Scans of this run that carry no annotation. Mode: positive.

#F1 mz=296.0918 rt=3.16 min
MZ: 296.0926 rel_int: 100
MZ: 276.0398 rel_int: 9
MZ: 271.8909 rel_int: 11
MZ: 269.0631 rel_int: 13
MZ: 268.0611 rel_int: 20
MZ: 251.8859 rel_int: 9
MZ: 248.9134 rel_int: 12
MZ: 239.1234 rel_int: 10
MZ: 239.0650 rel_int: 12
MZ: 237.0654 rel_int: 13
MZ: 224.9514 rel_int: 10
MZ: 211.0707 rel_int: 11
MZ: 210.0755 rel_int: 10
MZ: 209.1086 rel_int: 14
MZ: 200.0650 rel_int: 15
MZ: 186.9224 rel_int: 5
MZ: 181.9417 rel_int: 18
MZ: 175.0137 rel_int: 9
MZ: 165.0412 rel_int: 7
MZ: 151.1510 rel_int: 11
MZ: 149.1344 rel_int: 11
MZ: 133.1078 rel_int: 17
MZ: 122.0027 rel_int: 14
MZ: 117.0720 rel_int: 12
MZ: 117.0097 rel_int: 12
MZ: 107.9718 rel_int: 14

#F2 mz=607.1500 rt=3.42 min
MZ: 604.1285 rel_int: 7
MZ: 566.2411 rel_int: 5
MZ: 457.1136 rel_int: 6
MZ: 450.9591 rel_int: 6
MZ: 438.1927 rel_int: 7
MZ: 401.0650 rel_int: 5
MZ: 399.0675 rel_int: 5
MZ: 353.0600 rel_int: 5
MZ: 340.0239 rel_int: 5
MZ: 331.0522 rel_int: 9
MZ: 330.0643 rel_int: 6
MZ: 329.1587 rel_int: 13
MZ: 329.0659 rel_int: 10
MZ: 308.0896 rel_int: 6
MZ: 307.0862 rel_int: 19
MZ: 303.9689 rel_int: 6
MZ: 303.0684 rel_int: 18
MZ: 302.0744 rel_int: 20
MZ: 301.1503 rel_int: 6
MZ: 301.0733 rel_int: 100
MZ: 283.0655 rel_int: 8
MZ: 279.0914 rel_int: 20
MZ: 267.0971 rel_int: 6
MZ: 252.0309 rel_int: 5
MZ: 204.0395 rel_int: 12
MZ: 186.0363 rel_int: 10
MZ: 146.0794 rel_int: 5
MZ: 142.8898 rel_int: 5

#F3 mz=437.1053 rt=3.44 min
MZ: 416.1488 rel_int: 8
MZ: 399.0494 rel_int: 8
MZ: 392.1627 rel_int: 13
MZ: 389.0310 rel_int: 10
MZ: 372.0709 rel_int: 9
MZ: 371.0694 rel_int: 44
MZ: 370.0298 rel_int: 8
MZ: 363.0438 rel_int: 10
MZ: 353.0578 rel_int: 24
MZ: 351.0163 rel_int: 8
MZ: 335.0457 rel_int: 31
MZ: 334.7445 rel_int: 8
MZ: 318.0323 rel_int: 8
MZ: 317.0388 rel_int: 10
MZ: 316.0715 rel_int: 9
MZ: 312.0064 rel_int: 8
MZ: 308.0549 rel_int: 10
MZ: 307.0753 rel_int: 8
MZ: 298.0685 rel_int: 13
MZ: 280.0972 rel_int: 19
MZ: 279.1379 rel_int: 11
MZ: 279.0912 rel_int: 100
MZ: 278.6981 rel_int: 8
MZ: 204.0470 rel_int: 25
MZ: 191.1115 rel_int: 8
MZ: 186.0350 rel_int: 15
MZ: 156.0129 rel_int: 15
MZ: 124.0918 rel_int: 18

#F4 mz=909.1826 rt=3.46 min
MZ: 675.0571 rel_int: 6
MZ: 634.1409 rel_int: 6
MZ: 633.1483 rel_int: 10
MZ: 633.0937 rel_int: 16
MZ: 632.1444 rel_int: 9
MZ: 631.2113 rel_int: 9
MZ: 631.1414 rel_int: 39
MZ: 631.0994 rel_int: 30
MZ: 616.1329 rel_int: 7
MZ: 615.1332 rel_int: 15
MZ: 614.1339 rel_int: 37
MZ: 613.2296 rel_int: 6
MZ: 613.1308 rel_int: 100
MZ: 596.8957 rel_int: 6
MZ: 596.6237 rel_int: 6
MZ: 596.1227 rel_int: 9
MZ: 595.6385 rel_int: 6
MZ: 595.1156 rel_int: 31
MZ: 465.0790 rel_int: 6
MZ: 456.0905 rel_int: 7
MZ: 391.0436 rel_int: 6
MZ: 389.0325 rel_int: 17
MZ: 373.0955 rel_int: 6
MZ: 371.0671 rel_int: 6
MZ: 323.0496 rel_int: 9
MZ: 301.0709 rel_int: 18
MZ: 280.0940 rel_int: 6
MZ: 279.0905 rel_int: 28

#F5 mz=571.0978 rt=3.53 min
MZ: 562.8938 rel_int: 5
MZ: 514.5935 rel_int: 5
MZ: 496.4396 rel_int: 5
MZ: 492.9733 rel_int: 5
MZ: 462.0163 rel_int: 6
MZ: 456.0061 rel_int: 8
MZ: 386.0538 rel_int: 7
MZ: 345.0022 rel_int: 5
MZ: 327.9823 rel_int: 8
MZ: 326.9894 rel_int: 6
MZ: 305.1318 rel_int: 6
MZ: 303.1350 rel_int: 9
MZ: 303.0743 rel_int: 14
MZ: 302.0778 rel_int: 41
MZ: 301.1276 rel_int: 6
MZ: 301.0728 rel_int: 100
MZ: 301.0241 rel_int: 8
MZ: 299.1955 rel_int: 5
MZ: 294.0194 rel_int: 7
MZ: 293.1304 rel_int: 7
MZ: 293.0162 rel_int: 28
MZ: 260.8583 rel_int: 8
MZ: 241.8582 rel_int: 6
MZ: 226.0260 rel_int: 5
MZ: 208.0182 rel_int: 8
MZ: 201.8350 rel_int: 5
MZ: 156.0129 rel_int: 6
MZ: 138.0678 rel_int: 7

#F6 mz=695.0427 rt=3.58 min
MZ: 601.0077 rel_int: 4
MZ: 600.0135 rel_int: 4
MZ: 599.0189 rel_int: 9
MZ: 598.0147 rel_int: 15
MZ: 597.0141 rel_int: 47
MZ: 583.9882 rel_int: 3
MZ: 580.9973 rel_int: 8
MZ: 580.0047 rel_int: 11
MZ: 579.0043 rel_int: 27
MZ: 578.8657 rel_int: 3
MZ: 560.6883 rel_int: 3
MZ: 503.9726 rel_int: 3
MZ: 497.4584 rel_int: 3
MZ: 444.0887 rel_int: 3
MZ: 426.0219 rel_int: 4
MZ: 425.5141 rel_int: 4
MZ: 275.0469 rel_int: 2
MZ: 274.0277 rel_int: 4
MZ: 273.0300 rel_int: 17
MZ: 272.0341 rel_int: 16
MZ: 271.0333 rel_int: 100
MZ: 200.8589 rel_int: 3
MZ: 158.0162 rel_int: 4
MZ: 156.0151 rel_int: 22
MZ: 138.8981 rel_int: 3
MZ: 116.0455 rel_int: 3
MZ: 108.0513 rel_int: 3
MZ: 84.9123 rel_int: 3

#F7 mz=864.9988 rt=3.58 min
MZ: 615.9827 rel_int: 8
MZ: 614.9886 rel_int: 10
MZ: 613.9750 rel_int: 14
MZ: 613.0912 rel_int: 6
MZ: 612.9816 rel_int: 19
MZ: 612.9143 rel_int: 7
MZ: 611.9837 rel_int: 14
MZ: 598.9700 rel_int: 9
MZ: 597.9799 rel_int: 13
MZ: 596.9712 rel_int: 37
MZ: 595.9806 rel_int: 23
MZ: 594.9763 rel_int: 100
MZ: 594.4651 rel_int: 6
MZ: 593.9786 rel_int: 7
MZ: 529.0189 rel_int: 5
MZ: 521.9210 rel_int: 6
MZ: 481.9670 rel_int: 15
MZ: 457.9831 rel_int: 7
MZ: 435.0097 rel_int: 6
MZ: 374.9524 rel_int: 5
MZ: 360.9692 rel_int: 11
MZ: 360.3665 rel_int: 6
MZ: 326.2061 rel_int: 6
MZ: 323.1901 rel_int: 6
MZ: 294.0191 rel_int: 8
MZ: 293.0220 rel_int: 6
MZ: 271.0431 rel_int: 11
MZ: 219.2550 rel_int: 5

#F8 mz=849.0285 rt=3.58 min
MZ: 632.1003 rel_int: 8
MZ: 619.0048 rel_int: 9
MZ: 601.0372 rel_int: 15
MZ: 599.0656 rel_int: 8
MZ: 599.0168 rel_int: 8
MZ: 597.9988 rel_int: 10
MZ: 597.0131 rel_int: 19
MZ: 593.9515 rel_int: 7
MZ: 580.9899 rel_int: 8
MZ: 580.2487 rel_int: 7
MZ: 578.9972 rel_int: 15
MZ: 577.8569 rel_int: 8
MZ: 463.0024 rel_int: 9
MZ: 462.5001 rel_int: 7
MZ: 455.0257 rel_int: 8
MZ: 451.7328 rel_int: 7
MZ: 433.8683 rel_int: 7
MZ: 344.8100 rel_int: 8
MZ: 310.9890 rel_int: 9
MZ: 308.9889 rel_int: 100
MZ: 301.0776 rel_int: 6
MZ: 293.0152 rel_int: 11
MZ: 273.0331 rel_int: 15
MZ: 272.0343 rel_int: 12
MZ: 271.0320 rel_int: 29
MZ: 241.9693 rel_int: 9
MZ: 156.0169 rel_int: 12
MZ: 92.0585 rel_int: 7

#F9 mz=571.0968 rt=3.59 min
MZ: 569.3453 rel_int: 11
MZ: 502.3079 rel_int: 11
MZ: 384.9104 rel_int: 13
MZ: 366.0038 rel_int: 11
MZ: 359.2545 rel_int: 10
MZ: 347.1250 rel_int: 12
MZ: 345.9963 rel_int: 10
MZ: 345.0393 rel_int: 10
MZ: 345.0011 rel_int: 12
MZ: 310.0090 rel_int: 14
MZ: 303.1421 rel_int: 24
MZ: 302.0767 rel_int: 10
MZ: 301.1208 rel_int: 11
MZ: 301.0721 rel_int: 100
MZ: 299.1523 rel_int: 12
MZ: 298.1642 rel_int: 20
MZ: 297.0094 rel_int: 10
MZ: 296.9204 rel_int: 13
MZ: 293.0164 rel_int: 32
MZ: 272.0375 rel_int: 12
MZ: 271.0308 rel_int: 32
MZ: 220.0301 rel_int: 13
MZ: 217.0651 rel_int: 11
MZ: 214.8101 rel_int: 12
MZ: 212.1526 rel_int: 12
MZ: 188.2266 rel_int: 11
MZ: 156.0159 rel_int: 11
MZ: 128.9942 rel_int: 11

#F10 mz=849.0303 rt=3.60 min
MZ: 840.0441 rel_int: 8
MZ: 837.9482 rel_int: 7
MZ: 822.8486 rel_int: 7
MZ: 749.9651 rel_int: 8
MZ: 718.9473 rel_int: 8
MZ: 597.0811 rel_int: 8
MZ: 597.0137 rel_int: 21
MZ: 580.9932 rel_int: 7
MZ: 579.9908 rel_int: 14
MZ: 572.0759 rel_int: 8
MZ: 563.0119 rel_int: 8
MZ: 509.8922 rel_int: 8
MZ: 489.9901 rel_int: 11
MZ: 478.1076 rel_int: 9
MZ: 456.9449 rel_int: 8
MZ: 345.0210 rel_int: 8
MZ: 314.9969 rel_int: 13
MZ: 314.0822 rel_int: 9
MZ: 312.9207 rel_int: 9
MZ: 310.9850 rel_int: 12
MZ: 309.9889 rel_int: 9
MZ: 308.9890 rel_int: 100
MZ: 307.1108 rel_int: 9
MZ: 301.0707 rel_int: 21
MZ: 296.9991 rel_int: 8
MZ: 293.0133 rel_int: 9
MZ: 271.0329 rel_int: 15
MZ: 156.0175 rel_int: 7

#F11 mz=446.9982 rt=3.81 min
MZ: 380.9943 rel_int: 14
MZ: 378.9954 rel_int: 18
MZ: 378.0002 rel_int: 29
MZ: 377.0032 rel_int: 59
MZ: 366.9772 rel_int: 11
MZ: 364.9769 rel_int: 12
MZ: 360.9853 rel_int: 38
MZ: 359.9955 rel_int: 17
MZ: 358.9886 rel_int: 41
MZ: 342.9684 rel_int: 24
MZ: 340.9771 rel_int: 32
MZ: 324.9642 rel_int: 15
MZ: 322.0116 rel_int: 12
MZ: 314.0012 rel_int: 15
MZ: 312.9904 rel_int: 12
MZ: 287.0177 rel_int: 13
MZ: 286.0254 rel_int: 20
MZ: 285.0236 rel_int: 40
MZ: 186.0129 rel_int: 13
MZ: 157.1752 rel_int: 11
MZ: 156.0155 rel_int: 100
MZ: 132.0208 rel_int: 16
MZ: 128.9781 rel_int: 13
MZ: 128.0790 rel_int: 11
MZ: 108.0710 rel_int: 14
MZ: 108.0517 rel_int: 19
MZ: 94.0737 rel_int: 14
MZ: 93.0681 rel_int: 14

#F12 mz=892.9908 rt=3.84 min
MZ: 630.0138 rel_int: 15
MZ: 628.9764 rel_int: 15
MZ: 627.9846 rel_int: 19
MZ: 626.9888 rel_int: 29
MZ: 625.9807 rel_int: 20
MZ: 624.9871 rel_int: 87
MZ: 613.0013 rel_int: 10
MZ: 609.9789 rel_int: 12
MZ: 608.9769 rel_int: 26
MZ: 606.9849 rel_int: 26
MZ: 601.6835 rel_int: 11
MZ: 484.4854 rel_int: 10
MZ: 484.0797 rel_int: 10
MZ: 483.9856 rel_int: 12
MZ: 478.4803 rel_int: 14
MZ: 474.4840 rel_int: 11
MZ: 467.4609 rel_int: 10
MZ: 376.9947 rel_int: 21
MZ: 341.0328 rel_int: 11
MZ: 328.9832 rel_int: 35
MZ: 322.9673 rel_int: 26
MZ: 309.9966 rel_int: 11
MZ: 307.0029 rel_int: 30
MZ: 302.0797 rel_int: 10
MZ: 287.0198 rel_int: 19
MZ: 285.0188 rel_int: 100
MZ: 156.0170 rel_int: 18
MZ: 108.0503 rel_int: 20

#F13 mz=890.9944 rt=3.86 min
MZ: 628.0986 rel_int: 24
MZ: 628.0189 rel_int: 29
MZ: 627.9818 rel_int: 28
MZ: 626.9869 rel_int: 77
MZ: 625.9969 rel_int: 29
MZ: 625.1230 rel_int: 27
MZ: 624.9929 rel_int: 100
MZ: 624.8347 rel_int: 19
MZ: 614.0059 rel_int: 19
MZ: 613.5126 rel_int: 20
MZ: 611.0237 rel_int: 25
MZ: 609.9879 rel_int: 18
MZ: 608.9764 rel_int: 48
MZ: 607.9841 rel_int: 32
MZ: 607.4831 rel_int: 20
MZ: 606.9831 rel_int: 47
MZ: 484.4829 rel_int: 19
MZ: 483.4834 rel_int: 20
MZ: 475.1431 rel_int: 22
MZ: 467.9775 rel_int: 19
MZ: 328.9786 rel_int: 22
MZ: 322.9722 rel_int: 18
MZ: 307.0021 rel_int: 35
MZ: 287.0191 rel_int: 30
MZ: 285.0206 rel_int: 92
MZ: 213.7710 rel_int: 19
MZ: 156.0137 rel_int: 32
MZ: 130.0188 rel_int: 19

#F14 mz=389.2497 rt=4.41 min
MZ: 389.2491 rel_int: 100
MZ: 387.2728 rel_int: 9
MZ: 366.8631 rel_int: 7
MZ: 358.9864 rel_int: 10
MZ: 353.1649 rel_int: 8
MZ: 332.8852 rel_int: 10
MZ: 312.1927 rel_int: 9
MZ: 304.8640 rel_int: 10
MZ: 295.8145 rel_int: 12
MZ: 283.1661 rel_int: 11
MZ: 277.9853 rel_int: 12
MZ: 276.1754 rel_int: 14
MZ: 268.9459 rel_int: 9
MZ: 245.1084 rel_int: 10
MZ: 221.9563 rel_int: 11
MZ: 221.0777 rel_int: 12
MZ: 211.9583 rel_int: 12
MZ: 180.9886 rel_int: 13
MZ: 175.8563 rel_int: 11
MZ: 167.0417 rel_int: 10
MZ: 157.0980 rel_int: 10
MZ: 149.0286 rel_int: 33
MZ: 145.8658 rel_int: 10
MZ: 133.0345 rel_int: 13
MZ: 130.9996 rel_int: 12
MZ: 117.9663 rel_int: 11
MZ: 102.9005 rel_int: 10
MZ: 100.9920 rel_int: 7

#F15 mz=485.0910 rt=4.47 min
MZ: 446.0011 rel_int: 7
MZ: 404.0452 rel_int: 8
MZ: 387.0346 rel_int: 9
MZ: 386.0531 rel_int: 31
MZ: 385.0504 rel_int: 49
MZ: 367.0376 rel_int: 14
MZ: 352.2768 rel_int: 10
MZ: 350.0232 rel_int: 7
MZ: 349.0273 rel_int: 12
MZ: 339.0568 rel_int: 10
MZ: 334.9924 rel_int: 7
MZ: 333.0705 rel_int: 10
MZ: 330.1710 rel_int: 8
MZ: 330.0494 rel_int: 8
MZ: 312.0857 rel_int: 40
MZ: 311.0812 rel_int: 100
MZ: 310.7827 rel_int: 8
MZ: 178.1281 rel_int: 9
MZ: 170.0586 rel_int: 7
MZ: 159.0750 rel_int: 7
MZ: 156.0832 rel_int: 9
MZ: 156.0166 rel_int: 22
MZ: 155.0767 rel_int: 9
MZ: 154.0658 rel_int: 7
MZ: 139.0458 rel_int: 7
MZ: 127.0555 rel_int: 10
MZ: 122.0688 rel_int: 9
MZ: 108.0530 rel_int: 8

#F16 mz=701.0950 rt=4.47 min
MZ: 667.1118 rel_int: 4
MZ: 660.0810 rel_int: 6
MZ: 639.0866 rel_int: 4
MZ: 625.0635 rel_int: 4
MZ: 586.0428 rel_int: 4
MZ: 514.0613 rel_int: 4
MZ: 435.6674 rel_int: 4
MZ: 393.1908 rel_int: 4
MZ: 386.0419 rel_int: 5
MZ: 358.0511 rel_int: 4
MZ: 357.0392 rel_int: 4
MZ: 356.0472 rel_int: 13
MZ: 355.3334 rel_int: 4
MZ: 355.0452 rel_int: 100
MZ: 354.9682 rel_int: 4
MZ: 354.1298 rel_int: 4
MZ: 334.0648 rel_int: 6
MZ: 333.3862 rel_int: 3
MZ: 333.0633 rel_int: 43
MZ: 313.0823 rel_int: 4
MZ: 311.0787 rel_int: 12
MZ: 298.7761 rel_int: 3
MZ: 271.9110 rel_int: 3
MZ: 260.7522 rel_int: 4
MZ: 248.2682 rel_int: 4
MZ: 217.8798 rel_int: 4
MZ: 161.0516 rel_int: 4
MZ: 156.0858 rel_int: 4

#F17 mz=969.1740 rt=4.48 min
MZ: 800.5734 rel_int: 6
MZ: 687.0662 rel_int: 6
MZ: 681.0561 rel_int: 5
MZ: 663.8019 rel_int: 6
MZ: 663.0851 rel_int: 7
MZ: 662.1006 rel_int: 6
MZ: 661.0992 rel_int: 9
MZ: 660.1027 rel_int: 66
MZ: 659.2307 rel_int: 6
MZ: 659.1017 rel_int: 100
MZ: 640.9971 rel_int: 6
MZ: 623.1212 rel_int: 7
MZ: 537.1192 rel_int: 6
MZ: 515.0710 rel_int: 7
MZ: 514.5884 rel_int: 6
MZ: 514.5568 rel_int: 7
MZ: 513.0460 rel_int: 5
MZ: 485.0296 rel_int: 5
MZ: 385.0884 rel_int: 8
MZ: 355.2413 rel_int: 7
MZ: 355.0471 rel_int: 11
MZ: 349.0329 rel_int: 5
MZ: 335.0721 rel_int: 7
MZ: 333.0586 rel_int: 14
MZ: 312.0799 rel_int: 7
MZ: 311.0793 rel_int: 20
MZ: 239.0714 rel_int: 6
MZ: 223.0000 rel_int: 6

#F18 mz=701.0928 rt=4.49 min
MZ: 661.1178 rel_int: 5
MZ: 660.1826 rel_int: 4
MZ: 660.1080 rel_int: 7
MZ: 659.1080 rel_int: 7
MZ: 631.0909 rel_int: 6
MZ: 537.1469 rel_int: 6
MZ: 534.0599 rel_int: 4
MZ: 488.8195 rel_int: 4
MZ: 465.0024 rel_int: 5
MZ: 457.5435 rel_int: 6
MZ: 446.3744 rel_int: 5
MZ: 391.2143 rel_int: 5
MZ: 373.0508 rel_int: 4
MZ: 370.0607 rel_int: 4
MZ: 357.0420 rel_int: 9
MZ: 356.0468 rel_int: 22
MZ: 355.0915 rel_int: 5
MZ: 355.0438 rel_int: 100
MZ: 336.0589 rel_int: 5
MZ: 335.0693 rel_int: 5
MZ: 334.0651 rel_int: 16
MZ: 333.0633 rel_int: 66
MZ: 332.8562 rel_int: 5
MZ: 332.2037 rel_int: 6
MZ: 311.0800 rel_int: 18
MZ: 296.1565 rel_int: 5
MZ: 266.9838 rel_int: 8
MZ: 156.0335 rel_int: 6

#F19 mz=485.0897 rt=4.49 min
MZ: 426.0742 rel_int: 11
MZ: 425.0936 rel_int: 14
MZ: 421.0050 rel_int: 14
MZ: 407.2156 rel_int: 12
MZ: 404.0648 rel_int: 13
MZ: 387.0450 rel_int: 14
MZ: 386.0399 rel_int: 12
MZ: 385.0468 rel_int: 54
MZ: 384.9800 rel_int: 13
MZ: 384.8960 rel_int: 13
MZ: 378.2853 rel_int: 11
MZ: 376.0424 rel_int: 13
MZ: 369.3077 rel_int: 12
MZ: 368.0444 rel_int: 26
MZ: 367.0638 rel_int: 14
MZ: 367.0307 rel_int: 14
MZ: 349.0229 rel_int: 18
MZ: 331.0490 rel_int: 12
MZ: 330.0593 rel_int: 11
MZ: 312.0837 rel_int: 36
MZ: 311.0798 rel_int: 100
MZ: 310.6773 rel_int: 14
MZ: 245.1116 rel_int: 16
MZ: 236.2979 rel_int: 22
MZ: 156.0821 rel_int: 31
MZ: 156.0171 rel_int: 16
MZ: 155.0766 rel_int: 12
MZ: 127.0531 rel_int: 13

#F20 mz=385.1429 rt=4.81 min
MZ: 341.1840 rel_int: 8
MZ: 319.1638 rel_int: 9
MZ: 318.9340 rel_int: 8
MZ: 282.2386 rel_int: 8
MZ: 228.8773 rel_int: 8
MZ: 216.1054 rel_int: 7
MZ: 215.9710 rel_int: 7
MZ: 215.1055 rel_int: 8
MZ: 214.1005 rel_int: 40
MZ: 208.9337 rel_int: 11
MZ: 204.0504 rel_int: 10
MZ: 200.1243 rel_int: 22
MZ: 199.1113 rel_int: 15
MZ: 198.1053 rel_int: 100
MZ: 194.2213 rel_int: 8
MZ: 193.9776 rel_int: 8
MZ: 190.8783 rel_int: 9
MZ: 186.1012 rel_int: 8
MZ: 186.0376 rel_int: 7
MZ: 177.0183 rel_int: 8
MZ: 158.0722 rel_int: 9
MZ: 156.0734 rel_int: 7
MZ: 149.0157 rel_int: 15
MZ: 131.0089 rel_int: 8
MZ: 124.0920 rel_int: 9
MZ: 123.0634 rel_int: 8
MZ: 122.0779 rel_int: 7
MZ: 117.0744 rel_int: 8

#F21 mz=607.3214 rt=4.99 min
MZ: 571.1677 rel_int: 9
MZ: 515.1978 rel_int: 14
MZ: 492.0335 rel_int: 12
MZ: 490.4695 rel_int: 10
MZ: 449.3996 rel_int: 14
MZ: 449.1089 rel_int: 9
MZ: 426.1357 rel_int: 12
MZ: 422.9736 rel_int: 9
MZ: 420.4672 rel_int: 11
MZ: 418.7570 rel_int: 11
MZ: 415.8293 rel_int: 9
MZ: 414.3227 rel_int: 9
MZ: 404.1531 rel_int: 15
MZ: 358.0496 rel_int: 12
MZ: 336.8614 rel_int: 10
MZ: 329.0955 rel_int: 12
MZ: 300.1452 rel_int: 9
MZ: 290.8477 rel_int: 12
MZ: 279.1969 rel_int: 22
MZ: 278.1917 rel_int: 100
MZ: 266.8834 rel_int: 9
MZ: 237.1178 rel_int: 10
MZ: 233.1345 rel_int: 22
MZ: 226.1369 rel_int: 11
MZ: 220.9597 rel_int: 13
MZ: 179.0712 rel_int: 12
MZ: 136.0085 rel_int: 9
MZ: 105.0754 rel_int: 12

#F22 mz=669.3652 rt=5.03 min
MZ: 646.8383 rel_int: 3
MZ: 576.9158 rel_int: 4
MZ: 490.9578 rel_int: 3
MZ: 476.9905 rel_int: 3
MZ: 452.8698 rel_int: 4
MZ: 439.0259 rel_int: 3
MZ: 438.7969 rel_int: 3
MZ: 401.9697 rel_int: 3
MZ: 383.1569 rel_int: 3
MZ: 350.0898 rel_int: 3
MZ: 328.9979 rel_int: 5
MZ: 312.9589 rel_int: 3
MZ: 312.9308 rel_int: 4
MZ: 293.3547 rel_int: 4
MZ: 282.1102 rel_int: 4
MZ: 281.3328 rel_int: 4
MZ: 280.1919 rel_int: 9
MZ: 279.1969 rel_int: 31
MZ: 278.2319 rel_int: 4
MZ: 278.1913 rel_int: 100
MZ: 272.1567 rel_int: 3
MZ: 266.1757 rel_int: 3
MZ: 234.1378 rel_int: 6
MZ: 233.1372 rel_int: 12
MZ: 207.0529 rel_int: 4
MZ: 183.0347 rel_int: 4
MZ: 105.0753 rel_int: 5
MZ: 61.8953 rel_int: 5

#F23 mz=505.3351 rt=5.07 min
MZ: 505.3325 rel_int: 100
MZ: 490.2711 rel_int: 8
MZ: 478.0810 rel_int: 7
MZ: 442.9919 rel_int: 9
MZ: 433.0075 rel_int: 11
MZ: 431.2183 rel_int: 6
MZ: 429.0580 rel_int: 11
MZ: 414.9499 rel_int: 8
MZ: 403.0228 rel_int: 6
MZ: 401.1533 rel_int: 6
MZ: 401.0817 rel_int: 7
MZ: 393.7506 rel_int: 7
MZ: 385.2338 rel_int: 10
MZ: 373.1863 rel_int: 9
MZ: 345.1238 rel_int: 8
MZ: 344.1127 rel_int: 10
MZ: 343.9026 rel_int: 9
MZ: 334.8540 rel_int: 6
MZ: 319.1966 rel_int: 7
MZ: 314.7762 rel_int: 10
MZ: 283.1161 rel_int: 6
MZ: 275.0964 rel_int: 8
MZ: 272.9294 rel_int: 12
MZ: 259.9311 rel_int: 8
MZ: 245.1397 rel_int: 8
MZ: 171.0709 rel_int: 15
MZ: 144.0877 rel_int: 8
MZ: 129.0640 rel_int: 9

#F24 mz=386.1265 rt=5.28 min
MZ: 386.1227 rel_int: 40
MZ: 322.2077 rel_int: 13
MZ: 321.1560 rel_int: 14
MZ: 319.1881 rel_int: 11
MZ: 305.1103 rel_int: 13
MZ: 304.1285 rel_int: 11
MZ: 292.0825 rel_int: 11
MZ: 261.0151 rel_int: 11
MZ: 256.9206 rel_int: 12
MZ: 251.0820 rel_int: 11
MZ: 231.1233 rel_int: 57
MZ: 230.1177 rel_int: 25
MZ: 229.1100 rel_int: 100
MZ: 220.1505 rel_int: 15
MZ: 215.0984 rel_int: 10
MZ: 214.0876 rel_int: 13
MZ: 197.2494 rel_int: 13
MZ: 189.1217 rel_int: 11
MZ: 162.0164 rel_int: 11
MZ: 158.9294 rel_int: 10
MZ: 156.0855 rel_int: 15
MZ: 153.0656 rel_int: 11
MZ: 132.0481 rel_int: 12
MZ: 126.0691 rel_int: 14
MZ: 125.0666 rel_int: 25
MZ: 108.0524 rel_int: 15
MZ: 106.0698 rel_int: 14
MZ: 100.9999 rel_int: 11

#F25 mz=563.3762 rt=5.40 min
MZ: 563.3751 rel_int: 100
MZ: 561.3474 rel_int: 7
MZ: 532.3571 rel_int: 7
MZ: 515.1884 rel_int: 8
MZ: 436.7756 rel_int: 8
MZ: 428.9509 rel_int: 10
MZ: 420.9766 rel_int: 6
MZ: 410.9628 rel_int: 5
MZ: 409.0107 rel_int: 6
MZ: 401.8383 rel_int: 7
MZ: 389.8042 rel_int: 6
MZ: 386.9484 rel_int: 8
MZ: 367.9835 rel_int: 7
MZ: 365.0000 rel_int: 8
MZ: 364.8936 rel_int: 11
MZ: 343.0957 rel_int: 6
MZ: 332.1422 rel_int: 9
MZ: 331.1576 rel_int: 7
MZ: 328.2196 rel_int: 8
MZ: 326.8094 rel_int: 6
MZ: 284.2142 rel_int: 6
MZ: 281.1628 rel_int: 5
MZ: 261.9057 rel_int: 6
MZ: 261.0282 rel_int: 5
MZ: 242.7769 rel_int: 7
MZ: 223.0921 rel_int: 7
MZ: 208.0208 rel_int: 11
MZ: 200.0090 rel_int: 6

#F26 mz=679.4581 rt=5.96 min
MZ: 679.4586 rel_int: 100
MZ: 673.5292 rel_int: 11
MZ: 661.7569 rel_int: 13
MZ: 652.9856 rel_int: 10
MZ: 616.8355 rel_int: 11
MZ: 589.1265 rel_int: 11
MZ: 586.0811 rel_int: 12
MZ: 585.0901 rel_int: 11
MZ: 567.0134 rel_int: 14
MZ: 554.5204 rel_int: 14
MZ: 483.1710 rel_int: 11
MZ: 477.1817 rel_int: 13
MZ: 473.8526 rel_int: 12
MZ: 444.7340 rel_int: 13
MZ: 436.7175 rel_int: 11
MZ: 422.2379 rel_int: 14
MZ: 373.2338 rel_int: 11
MZ: 359.1373 rel_int: 13
MZ: 358.9527 rel_int: 11
MZ: 357.2036 rel_int: 12
MZ: 351.0949 rel_int: 10
MZ: 337.1240 rel_int: 10
MZ: 326.8095 rel_int: 11
MZ: 248.0990 rel_int: 11
MZ: 213.1292 rel_int: 16
MZ: 207.0244 rel_int: 11
MZ: 173.1310 rel_int: 11
MZ: 131.0042 rel_int: 13

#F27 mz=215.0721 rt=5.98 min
MZ: 213.1177 rel_int: 29
MZ: 212.1083 rel_int: 100
MZ: 196.1179 rel_int: 16
MZ: 189.0455 rel_int: 20
MZ: 185.1169 rel_int: 28
MZ: 184.1169 rel_int: 75
MZ: 176.1149 rel_int: 24
MZ: 157.0639 rel_int: 28
MZ: 139.0575 rel_int: 21
MZ: 119.0093 rel_int: 25
MZ: 98.0024 rel_int: 22
MZ: 91.9099 rel_int: 22

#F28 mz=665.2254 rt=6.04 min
MZ: 355.0989 rel_int: 3
MZ: 354.0951 rel_int: 12
MZ: 353.0984 rel_int: 27
MZ: 352.0960 rel_int: 100

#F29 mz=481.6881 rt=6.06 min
MZ: 443.2306 rel_int: 7
MZ: 442.1013 rel_int: 8
MZ: 388.1265 rel_int: 9
MZ: 388.0596 rel_int: 7
MZ: 372.0943 rel_int: 7
MZ: 359.2581 rel_int: 8
MZ: 352.0940 rel_int: 8
MZ: 342.1114 rel_int: 20
MZ: 337.1205 rel_int: 14
MZ: 336.1187 rel_int: 21
MZ: 335.1307 rel_int: 8
MZ: 334.1223 rel_int: 8
MZ: 333.1758 rel_int: 8
MZ: 333.1431 rel_int: 10
MZ: 333.1122 rel_int: 7
MZ: 331.6536 rel_int: 9
MZ: 327.1152 rel_int: 8
MZ: 326.1255 rel_int: 8
MZ: 325.1238 rel_int: 100
MZ: 320.1100 rel_int: 8
MZ: 314.1313 rel_int: 8
MZ: 312.1088 rel_int: 13
MZ: 311.1081 rel_int: 15
MZ: 297.0906 rel_int: 10
MZ: 268.0976 rel_int: 13
MZ: 168.1149 rel_int: 11
MZ: 117.0959 rel_int: 8
MZ: 46.9841 rel_int: 9

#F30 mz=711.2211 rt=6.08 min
MZ: 711.2237 rel_int: 9
MZ: 557.5111 rel_int: 3
MZ: 465.0880 rel_int: 3
MZ: 456.0526 rel_int: 3
MZ: 418.1024 rel_int: 4
MZ: 417.1018 rel_int: 22
MZ: 416.7945 rel_int: 3
MZ: 416.1778 rel_int: 3
MZ: 416.1003 rel_int: 100
MZ: 400.0970 rel_int: 5
MZ: 399.0926 rel_int: 12
MZ: 398.1596 rel_int: 5
MZ: 398.0904 rel_int: 83
MZ: 373.2339 rel_int: 2
MZ: 370.2216 rel_int: 3
MZ: 370.0719 rel_int: 4
MZ: 337.1216 rel_int: 9
MZ: 336.1229 rel_int: 24
MZ: 333.1068 rel_int: 2
MZ: 328.1009 rel_int: 3
MZ: 314.1367 rel_int: 3
MZ: 298.0763 rel_int: 3
MZ: 270.2255 rel_int: 3
MZ: 269.0961 rel_int: 3
MZ: 268.0975 rel_int: 3
MZ: 261.8061 rel_int: 3
MZ: 260.0177 rel_int: 3
MZ: 237.1239 rel_int: 3

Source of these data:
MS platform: maXis
This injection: run type: pooled QC; method: extraction ethanol-water (9:1); C18 positive ESI
Data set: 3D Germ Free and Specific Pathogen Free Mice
